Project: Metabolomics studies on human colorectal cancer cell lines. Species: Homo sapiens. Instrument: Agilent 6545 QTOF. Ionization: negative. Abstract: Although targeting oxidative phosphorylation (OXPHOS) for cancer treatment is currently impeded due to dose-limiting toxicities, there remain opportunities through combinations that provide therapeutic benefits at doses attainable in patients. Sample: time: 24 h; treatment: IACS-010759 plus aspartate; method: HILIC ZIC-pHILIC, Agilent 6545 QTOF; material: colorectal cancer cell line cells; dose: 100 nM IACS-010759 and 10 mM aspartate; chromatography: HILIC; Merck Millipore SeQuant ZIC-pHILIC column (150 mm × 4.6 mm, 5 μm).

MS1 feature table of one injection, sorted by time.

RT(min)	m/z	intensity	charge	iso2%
21.87	210.971	2.8e3	-	-
21.88	144.991	2.7e3	-	-
21.93	255.232	2.5e3	-	-
21.96	204.930	3.0e3	-	-
21.97	132.938	2.0e3	-	-
22.02	164.984	4.0e3	-	-
22.02	257.925	2.5e3	-	-
22.03	494.969	3.1e3	-	-
22.03	231.004	2.1e3	-	-
22.03	164.999	2.1e3	-	-
22.04	138.955	2.8e3	-	-
22.04	310.875	2.2e3	-	-
22.05	204.913	5.9e3	-	-
22.05	233.020	2.1e3	-	-
22.05	96.960	2.0e3	-	-
22.06	417.094	5.0e3	-	-
22.06	352.097	4.4e3	-	-
22.11	281.003	2.6e3	-	-
22.12	270.938	2.5e3	-	-
22.12	594.961	2.1e3	-	-
22.13	242.980	2.3e3	-	-
22.14	189.031	2.3e3	-	-
22.14	196.904	2.2e3	-	-
22.15	544.965	3.0e3	-	-
22.16	257.925	2.6e3	-	-
22.20	234.940	3.0e3	-	-
22.21	210.990	2.5e3	-	-
22.21	444.995	2.3e3	-	-
22.22	137.988	2.4e3	-	-
22.23	469.943	2.5e3	-	-
22.27	139.014	2.4e3	-	-
22.29	394.975	4.7e3	-	-
22.30	135.971	3.0e3	-	-
22.31	120.053	5.5e3	-	-
22.34	96.960	2.4e3	-	-
22.37	115.934	3.2e3	-	-
22.39	417.096	6.0e3	1	-
22.41	188.998	3.4e3	-	-
22.41	310.876	2.9e3	-	-
22.41	560.899	2.6e3	-	-
22.42	188.956	2.0e3	-	-
22.43	444.972	4.4e3	-	-
22.43	244.905	3.1e3	-	-
22.44	128.021	3.1e3	-	-
22.44	244.924	2.0e3	-	-
22.47	325.183	2.4e3	-	-
22.47	444.996	2.3e3	-	-
22.50	138.999	2.5e3	-	-
22.51	223.170	2.8e3	-	-
22.52	330.979	3.5e3	-	-
22.52	130.993	3.2e3	-	-
22.52	263.096	3.1e3	-	-
22.52	294.897	2.7e3	-	-
22.53	353.078	3.7e3	-	-
22.53	281.002	2.1e3	-	-
22.55	352.097	7.0e3	-	-
22.57	78.978	3.2e3	-	-
22.58	234.940	3.4e3	-	-
22.58	310.922	3.2e3	-	-
22.58	313.951	3.0e3	-	-
22.58	281.107	2.9e3	-	-
22.60	258.940	4.4e3	-	-
22.61	366.925	2.7e3	-	-
22.61	139.014	2.1e3	-	-
22.62	234.924	7.5e3	-	-
22.62	418.097	2.0e3	-	-
22.66	293.891	3.1e3	-	-
22.66	100.946	2.0e3	-	-
22.67	139.000	2.9e3	-	-
22.69	416.088	3.1e3	-	-
22.69	320.063	2.8e3	-	-
22.70	156.959	5.7e3	-	-
22.70	188.956	2.3e3	-	-
22.71	336.898	4.0e3	-	-
22.71	331.001	2.1e3	-	-
22.73	352.097	5.6e3	-	-
22.73	326.031	2.8e3	-	-
22.73	336.919	2.1e3	-	-
22.73	350.868	2.0e3	-	-
22.74	138.986	5.4e3	-	-
22.74	257.925	3.0e3	-	-
22.75	115.921	5.6e3	-	-
22.75	289.950	2.3e3	-	-
22.75	444.996	2.1e3	-	-
22.76	197.975	2.2e3	-	-
22.78	270.939	2.1e3	-	-
22.79	288.949	9.7e3	-	-
22.80	293.891	4.0e3	-	-
22.82	435.105	2.5e3	-	-
22.83	234.922	6.5e3	-	-
22.83	435.083	4.0e3	1	-
22.84	96.960	2.3e3	-	-
22.85	310.922	4.1e3	-	-
22.85	78.977	3.2e3	-	-
22.85	88.988	3.2e3	-	-
22.85	287.953	3.1e3	-	-
22.85	366.926	2.7e3	-	-
22.86	352.097	5.7e3	-	-
22.86	274.881	2.1e3	-	-
22.86	281.002	2.0e3	-	-
22.87	120.053	5.1e3	-	-
22.88	188.956	2.6e3	-	-
22.88	418.099	2.2e3	-	-
22.88	245.918	2.1e3	-	-
22.91	288.969	5.1e3	-	-
22.91	234.941	4.3e3	-	-
22.92	330.979	3.9e3	-	-
22.92	164.986	2.5e3	-	-
22.92	165.018	2.4e3	-	-
22.92	188.052	2.2e3	-	-
22.94	313.951	3.2e3	-	-
22.95	391.907	3.5e3	-	-
22.95	189.032	2.3e3	-	-
22.95	92.026	2.2e3	-	-
22.96	132.923	3.1e3	-	-
22.97	394.997	2.3e3	-	-
22.97	139.000	2.2e3	-	-
22.97	418.099	2.1e3	-	-
23.00	100.946	2.0e3	-	-
23.01	417.095	8.4e3	-	-
23.01	352.097	5.9e3	-	-
23.02	189.033	2.3e3	-	-
23.02	331.001	2.0e3	-	-
23.04	78.978	2.8e3	-	-
23.04	293.911	2.2e3	-	-
23.05	233.924	9.8e3	-	-
23.06	435.083	4.1e3	-	-
23.06	311.168	2.3e3	-	-
23.09	352.861	2.0e3	-	-
23.10	294.899	3.3e3	-	-
23.12	435.105	2.1e3	-	-
23.13	156.959	4.7e3	-	-
23.13	310.922	4.7e3	-	-
23.13	128.035	2.5e3	-	-
23.13	189.035	2.3e3	-	-
23.14	560.900	2.1e3	-	-
23.15	352.097	5.4e3	-	-
23.15	257.925	2.6e3	-	-
23.17	228.931	3.1e3	-	-
23.19	144.045	4.1e3	-	-
23.19	144.061	2.3e3	-	-
23.20	96.979	9.3e3	-	-
23.20	120.053	4.9e3	-	-
23.20	78.968	4.8e3	-	-
23.20	137.937	3.9e3	-	-
23.22	312.900	2.3e3	-	-
23.22	293.911	2.0e3	-	-
23.23	188.939	4.3e3	-	-
23.23	370.868	2.8e3	-	-
23.24	310.876	2.2e3	-	-
23.24	242.980	2.1e3	-	-
23.27	234.924	7.2e3	-	-
23.27	313.951	3.4e3	-	-
23.27	353.082	2.4e3	-	-
23.28	170.997	2.7e3	-	-
23.29	196.904	5.3e3	-	-
23.29	139.003	2.6e3	-	-
23.30	233.942	5.2e3	-	-
23.31	326.031	2.7e3	-	-
23.31	255.232	2.0e3	-	-
23.32	435.105	2.0e3	-	-
23.33	210.972	4.5e3	-	-
23.35	156.947	9.1e3	-	-
23.35	310.902	8.9e3	-	-
23.35	188.035	3.6e3	-	-
23.35	394.998	2.2e3	-	-
23.35	89.000	2.1e3	-	-
23.36	417.095	7.0e3	-	-
23.36	137.987	2.9e3	-	-
23.36	137.951	2.0e3	-	-
23.38	337.904	3.2e3	-	-
23.38	165.018	2.4e3	-	-
23.38	293.175	2.4e3	-	-
23.38	163.988	2.1e3	-	-
23.39	329.092	2.2e3	-	-
23.39	336.919	2.0e3	-	-
23.40	188.956	2.3e3	-	-
23.41	122.968	5.2e3	-	-
23.41	214.914	4.0e3	-	-
23.41	189.031	2.5e3	-	-
23.41	199.954	2.0e3	-	-
23.42	352.859	2.5e3	-	-
23.44	417.095	8.4e3	1	-
23.46	292.911	8.5e3	-	-
23.47	78.978	3.5e3	-	-
23.47	313.951	3.3e3	-	-
23.47	133.014	2.7e3	-	-
23.48	391.907	3.0e3	-	-
23.51	313.930	7.6e3	-	-
23.51	96.990	4.7e3	-	-
23.51	189.035	2.1e3	-	-
23.53	188.997	2.2e3	-	-
23.54	294.899	3.3e3	-	-
23.54	242.980	2.1e3	-	-
23.54	267.159	2.0e3	-	-
23.56	155.962	7.0e3	-	-
23.56	258.940	5.2e3	-	-
23.56	352.097	4.4e3	-	-
23.56	238.978	3.4e3	-	-
23.57	214.931	2.1e3	-	-
23.58	311.901	2.8e3	-	-
23.58	260.920	2.0e3	-	-
23.59	189.032	2.2e3	-	-
23.60	196.921	4.6e3	-	-
23.63	259.921	2.5e3	-	-
23.63	406.924	2.1e3	-	-
23.65	122.983	2.7e3	-	-
23.65	188.998	2.2e3	-	-
23.66	118.929	2.2e3	-	-
23.66	435.106	2.2e3	-	-
23.67	197.958	3.8e3	-	-
23.67	178.910	2.4e3	-	-
23.70	310.922	3.6e3	-	-
23.71	202.942	2.5e3	-	-
23.72	196.920	7.7e3	-	-
23.72	188.956	2.2e3	-	-
23.73	274.900	3.3e3	-	-
23.76	120.053	4.4e3	-	-
23.77	100.933	4.0e3	-	-
23.77	418.099	2.1e3	-	-
23.77	189.032	2.0e3	-	-
23.82	78.977	2.8e3	-	-
23.84	178.894	2.8e3	-	-
23.85	352.097	3.5e3	-	-
23.91	156.960	4.0e3	-	-
23.91	352.860	3.7e3	1	-
23.97	120.053	4.7e3	-	-
23.98	313.951	2.3e3	-	-
23.99	417.095	7.1e3	-	-
23.99	189.031	2.1e3	-	-
24.01	273.903	7.6e3	-	-
24.01	234.940	2.8e3	-	-
24.02	274.901	4.5e3	-	-
24.02	199.954	2.2e3	-	-
24.04	406.925	2.8e3	-	-
24.06	96.990	5.1e3	-	-
24.09	270.888	3.9e3	-	-
24.09	214.915	2.2e3	-	-
24.10	428.837	2.7e3	-	-
24.10	435.105	2.0e3	-	-
24.11	118.930	4.2e3	-	-
24.11	352.859	3.5e3	-	-
24.11	313.952	2.4e3	-	-
24.12	174.901	3.0e3	-	-
24.13	120.053	4.5e3	-	-
24.13	257.924	2.7e3	-	-
24.16	118.941	2.2e3	-	-
24.17	351.860	3.6e3	-	-
24.17	351.882	2.1e3	-	-
24.18	177.912	4.0e3	-	-
24.18	178.894	3.7e3	-	-
24.18	352.098	2.5e3	-	-
24.18	1116.905	2.5e3	-	-
24.18	418.099	2.1e3	-	-
24.19	273.903	7.3e3	-	-
24.21	192.927	9.2e3	-	-
24.21	114.934	6.8e3	-	-
24.21	350.881	6.2e3	-	-
24.21	1115.904	5.3e3	-	-
24.21	178.910	3.0e3	-	-
24.21	165.018	2.0e3	-	-
24.22	99.938	1.0e4	-	-
24.22	1037.927	3.7e3	-	-
24.22	242.980	2.6e3	-	-
24.24	417.095	7.3e3	-	-
24.24	118.928	4.1e3	-	-
24.25	177.896	7.9e3	-	-
24.25	159.908	4.4e3	-	-
24.26	274.884	9.2e3	-	-
24.26	96.990	3.8e3	-	-
24.26	270.907	2.5e3	-	-
24.27	117.942	8.0e3	-	-
24.27	234.941	2.1e3	-	-
24.28	114.948	4.1e3	-	-
24.28	310.922	2.8e3	-	-
24.29	197.906	3.2e3	-	-
24.30	159.892	8.3e3	-	-
24.30	189.031	2.0e3	-	-
24.33	118.930	4.1e3	-	-
24.33	78.978	2.5e3	-	-
24.35	313.951	2.0e3	-	-
24.36	96.991	4.3e3	-	-
24.36	242.979	2.0e3	-	-
24.38	160.892	2.3e3	-	-
24.39	156.960	3.2e3	-	-
24.44	118.932	3.9e3	-	-
24.44	234.922	3.7e3	-	-
24.50	239.158	2.7e3	-	-
24.50	233.941	2.3e3	-	-
24.51	120.053	4.7e3	-	-
24.51	174.971	4.0e3	-	-
24.51	418.097	2.0e3	-	-
24.52	96.990	3.6e3	-	-
24.52	138.938	2.5e3	-	-
24.52	352.861	2.4e3	-	-
24.55	156.947	3.9e3	-	-
24.55	350.882	3.3e3	1	-
24.56	242.961	4.7e3	-	-
24.59	485.903	2.1e3	-	-
24.62	197.974	2.2e3	-	-
24.62	225.004	2.0e3	-	-
24.63	178.894	2.5e3	-	-
24.64	196.921	8.7e3	-	-
24.64	112.937	6.4e3	-	-
24.64	112.951	3.0e3	-	-
24.64	189.031	2.3e3	-	-
24.65	242.979	2.5e3	-	-
24.65	373.082	2.4e3	-	-
24.66	189.036	2.3e3	-	-
24.68	257.925	2.4e3	-	-
24.70	273.903	5.3e3	-	-
24.70	436.110	2.0e3	-	-
24.73	197.963	2.7e3	-	-
24.74	417.095	8.3e3	1	-
24.77	177.898	4.1e3	-	-
24.77	96.990	3.6e3	-	-
24.77	562.881	3.6e3	-	-
24.79	407.924	1.0e4	-	-
24.81	197.958	2.7e3	-	-
24.81	197.972	2.1e3	-	-
24.82	258.940	3.7e3	-	-
24.82	466.892	2.5e3	-	-
24.83	273.903	4.9e3	-	-
24.83	409.904	3.2e3	-	-
24.83	329.092	2.2e3	-	-
24.83	86.012	2.0e3	-	-
24.84	302.933	2.0e3	-	-
24.87	376.857	2.3e3	-	-
24.87	314.889	2.3e3	-	-
24.87	189.034	2.2e3	-	-
24.89	352.098	2.0e3	-	-
24.90	78.978	2.4e3	-	-
24.91	411.088	2.9e3	-	-
24.91	163.988	2.3e3	-	-
24.92	273.903	4.0e3	-	-
24.92	253.017	2.9e3	-	-
24.92	252.998	2.2e3	-	-
24.93	249.995	8.4e3	-	-
24.95	174.960	3.7e3	-	-
24.96	238.978	2.9e3	-	-
24.98	198.970	7.7e3	-	-
24.98	314.884	2.3e3	-	-
25.04	198.960	9.1e3	-	-
25.05	177.896	3.2e3	-	-
25.06	253.019	3.1e3	-	-
25.06	603.985	2.1e3	-	-
25.07	487.876	2.6e3	-	-
25.09	197.966	2.5e3	-	-
25.09	418.099	2.1e3	-	-
25.10	156.944	2.0e3	-	-
25.12	145.113	3.1e3	-	-
25.14	326.031	2.9e3	-	-
25.15	120.988	4.5e3	-	-
25.15	197.958	3.5e3	-	-
25.16	145.098	5.9e3	-	-
25.17	198.968	6.7e3	-	-
25.17	196.921	4.5e3	-	-
25.18	198.954	9.4e3	-	-
25.22	196.907	7.3e3	-	-
25.24	417.095	8.2e3	-	-
25.24	310.934	2.5e3	-	-
25.24	314.886	2.3e3	-	-
25.24	335.036	2.0e3	-	-
25.26	254.920	2.1e3	-	-
25.27	120.053	4.7e3	-	-
25.28	273.885	5.0e3	-	-
25.28	177.899	2.3e3	-	-
25.30	250.947	6.1e3	-	-
25.31	120.973	5.3e3	-	-
25.36	96.990	3.5e3	-	-
25.36	563.883	2.1e3	-	-
25.36	302.933	2.1e3	-	-
25.37	197.957	2.8e3	-	-
25.37	189.031	2.4e3	-	-
25.39	232.930	6.9e3	-	-
25.39	436.109	3.7e3	-	-
25.39	344.063	2.4e3	-	-
25.40	177.896	2.5e3	-	-
25.42	111.009	2.1e3	-	-
25.46	196.921	4.6e3	-	-
25.46	268.009	2.6e3	-	-
25.49	174.961	2.1e3	-	-
25.50	418.099	2.8e3	-	-
25.52	273.904	2.3e3	-	-
25.53	409.923	2.6e3	-	-
25.55	249.994	6.5e3	-	-
25.55	336.901	2.5e3	-	-
25.59	432.896	2.1e3	-	-
25.61	174.956	2.7e3	-	-
25.62	330.923	3.8e3	-	-
25.62	302.930	2.1e3	-	-
25.63	376.857	2.1e3	-	-
25.63	118.919	2.1e3	-	-
25.65	196.921	3.5e3	-	-
25.65	86.012	2.0e3	-	-
25.67	198.954	9.9e3	-	-
25.68	156.945	2.2e3	-	-
25.69	198.968	6.6e3	-	-
25.69	196.908	5.6e3	-	-
25.70	198.960	9.5e3	-	-
